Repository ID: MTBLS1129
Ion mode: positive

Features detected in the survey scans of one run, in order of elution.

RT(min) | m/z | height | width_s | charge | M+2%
11.17 | 266.878 | 2.9e3 | 3 | - | -
11.18 | 355.041 | 4.3e3 | 28 | - | -
11.19 | 231.904 | 3.4e3 | 4 | - | -
11.19 | 216.086 | 3.0e3 | 3 | - | -
11.20 | 259.895 | 5.3e3 | 14 | - | -
11.20 | 234.946 | 4.4e3 | 6 | - | -
11.23 | 193.927 | 3.0e3 | 11 | - | -
11.24 | 259.892 | 4.6e3 | 2 | - | -
11.25 | 216.083 | 2.9e3 | 3 | - | -
11.26 | 220.166 | 3.6e3 | 14 | - | -
11.27 | 279.910 | 4.0e3 | 3 | - | -
11.28 | 216.086 | 3.0e3 | 3 | - | -
11.29 | 220.169 | 3.5e3 | 1 | - | -
11.30 | 219.899 | 5.3e3 | 3 | - | -
11.30 | 218.977 | 5.1e3 | 4 | - | -
11.30 | 231.907 | 3.2e3 | 2 | - | -
11.31 | 279.907 | 4.4e3 | 3 | - | -
11.31 | 195.958 | 5.3e3 | 3 | - | -
11.32 | 290.945 | 4.4e3 | 21 | - | -
11.34 | 272.933 | 3.3e3 | 2 | - | -
11.34 | 102.013 | 2.8e3 | 4 | - | -
11.34 | 216.083 | 2.8e3 | 3 | - | -
11.35 | 257.975 | 4.2e3 | 9 | - | -
11.35 | 176.968 | 3.6e3 | 3 | - | -
11.36 | 218.974 | 4.4e3 | 3 | - | -
11.37 | 220.166 | 3.7e3 | 7 | - | -
11.38 | 257.979 | 3.9e3 | 3 | - | -
11.38 | 231.904 | 3.7e3 | 4 | - | -
11.40 | 279.910 | 3.9e3 | 5 | - | -
11.41 | 279.092 | 5.3e3 | 14 | - | -
11.42 | 219.899 | 4.6e3 | 3 | - | -
11.42 | 241.979 | 3.3e3 | 5 | - | -
11.45 | 231.904 | 3.7e3 | 3 | - | -
11.45 | 248.900 | 3.2e3 | 12 | - | -
11.46 | 357.080 | 2.8e3 | 7 | 1 | -
11.47 | 218.974 | 4.5e3 | 7 | - | -
11.47 | 218.977 | 4.5e3 | 6 | - | -
11.47 | 176.969 | 3.2e3 | 4 | - | -
11.48 | 216.086 | 3.3e3 | 13 | - | -
11.48 | 276.895 | 3.1e3 | 3 | - | -
11.48 | 219.896 | 4.6e3 | 5 | - | -
11.50 | 77.038 | 2.1e4 | 1 | - | -
11.50 | 198.941 | 1.8e4 | 1 | - | -
11.50 | 188.920 | 1.5e4 | 1 | - | -
11.50 | 88.022 | 1.2e4 | 1 | - | -
11.50 | 231.908 | 1.0e4 | 8 | - | -
11.50 | 100.112 | 1.0e4 | 1 | - | -
11.50 | 280.096 | 7.4e3 | 1 | - | -
11.50 | 302.079 | 4.6e3 | 2 | - | -
11.50 | 192.942 | 3.9e3 | 2 | - | -
11.50 | 361.865 | 3.3e3 | 1 | - | -
11.51 | 236.939 | 7.5e3 | 5 | - | -
11.51 | 257.979 | 4.5e3 | 4 | - | -
11.51 | 279.907 | 3.5e3 | 4 | - | -
11.51 | 272.933 | 3.7e3 | 9 | - | -
11.53 | 219.899 | 4.3e3 | 6 | - | -
11.53 | 236.942 | 6.6e3 | 2 | - | -
11.56 | 130.015 | 3.3e3 | 14 | - | -
11.58 | 241.976 | 3.0e3 | 2 | - | -
11.59 | 261.898 | 3.8e3 | 14 | - | -
11.60 | 218.977 | 4.3e3 | 18 | - | -
11.60 | 279.907 | 3.4e3 | 5 | - | -
11.61 | 257.975 | 4.7e3 | 4 | - | -
11.61 | 216.083 | 3.4e3 | 3 | - | -
11.64 | 218.974 | 4.5e3 | 4 | - | -
11.64 | 216.086 | 3.1e3 | 3 | - | -
11.64 | 220.166 | 4.1e3 | 21 | - | -
11.64 | 241.979 | 3.4e3 | 8 | - | -
11.64 | 279.910 | 3.3e3 | 2 | - | -
11.64 | 260.925 | 3.3e3 | 5 | - | -
11.66 | 257.975 | 4.9e3 | 2 | - | -
11.68 | 257.979 | 5.2e3 | 5 | - | -
11.68 | 216.086 | 3.1e3 | 3 | - | -
11.68 | 279.092 | 5.7e3 | 21 | - | -
11.70 | 231.904 | 4.3e3 | 2 | - | -
11.70 | 274.965 | 2.8e3 | 3 | - | -
11.70 | 279.910 | 3.6e3 | 3 | - | -
11.71 | 219.896 | 3.6e3 | 3 | - | -
11.72 | 231.907 | 4.4e3 | 4 | - | -
11.73 | 187.055 | 4.5e3 | 37 | - | -
11.74 | 239.966 | 3.3e3 | 4 | - | -
11.75 | 218.974 | 4.0e3 | 8 | - | -
11.76 | 187.058 | 3.9e3 | 3 | - | -
11.78 | 260.925 | 2.8e3 | 4 | - | -
11.79 | 257.979 | 5.0e3 | 4 | - | -
11.79 | 219.896 | 3.1e3 | 2 | - | -
11.79 | 237.074 | 4.4e3 | 41 | - | -
11.80 | 257.975 | 5.5e3 | 6 | - | -
11.81 | 216.086 | 3.1e3 | 8 | - | -
11.82 | 220.023 | 5.0e3 | 41 | - | -
11.83 | 145.000 | 4.0e3 | 19 | - | -
11.83 | 236.939 | 5.6e3 | 7 | - | -
11.83 | 357.074 | 2.9e3 | 3 | - | -
11.87 | 255.942 | 8.1e3 | 5 | - | -
11.87 | 279.907 | 3.7e3 | 15 | - | -
11.88 | 279.096 | 4.8e3 | 3 | - | -
11.90 | 112.978 | 3.4e3 | 3 | - | -
11.90 | 126.994 | 3.4e3 | 5 | - | -
11.94 | 236.942 | 5.4e3 | 3 | - | -
11.95 | 218.977 | 3.7e3 | 5 | - | -
